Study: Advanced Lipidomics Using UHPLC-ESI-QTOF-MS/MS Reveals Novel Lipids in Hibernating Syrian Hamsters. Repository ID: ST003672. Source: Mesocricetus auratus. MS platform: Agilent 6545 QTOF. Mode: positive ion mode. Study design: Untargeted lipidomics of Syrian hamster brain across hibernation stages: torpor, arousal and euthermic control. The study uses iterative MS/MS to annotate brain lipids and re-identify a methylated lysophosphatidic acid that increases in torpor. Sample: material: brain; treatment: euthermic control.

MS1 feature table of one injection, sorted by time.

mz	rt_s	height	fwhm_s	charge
439.269	86	2.7e3	6	1
261.222	86	2.2e3	6	-
277.216	86	1.9e3	10	-
540.330	86	1.9e3	14	1
351.251	86	1.8e3	12	1
226.134	86	1.5e3	97	-
293.248	86	1.5e3	6	-
341.208	86	1.4e3	6	-
367.224	86	1.3e3	23	-
243.211	86	9.3e2	12	-
385.306	87	6.6e3	8	1
506.324	87	1.9e3	6	1
387.321	87	1.7e3	10	-
455.242	87	1.3e3	5	-
545.380	87	8.5e2	8	-
496.303	88	2.1e3	7	1
365.209	88	1.8e3	6	-
343.226	89	4.1e3	5	-
522.319	89	1.8e3	12	1
325.221	89	1.0e3	5	-
381.183	89	9.8e2	4	-
713.421	90	1.3e3	4	-
359.220	90	1.2e3	7	-
507.380	90	1.0e3	6	-
405.275	90	8.5e2	8	-
463.315	90	8.4e2	10	-
453.343	91	6.9e3	252	-
399.320	91	1.1e3	18	-
381.312	91	7.9e2	13	-
433.330	92	1.3e3	4	-
331.263	92	9.0e2	12	-
491.382	92	8.3e2	9	-
515.352	92	8.2e2	7	-
256.300	92	8.2e2	8	-
676.381	93	1.3e3	4	-
316.235	93	1.2e3	122	-
513.418	93	8.3e2	59	-
690.397	94	1.7e3	5	-
164.930	95	3.3e3	88	-
417.336	95	1.3e3	13	-
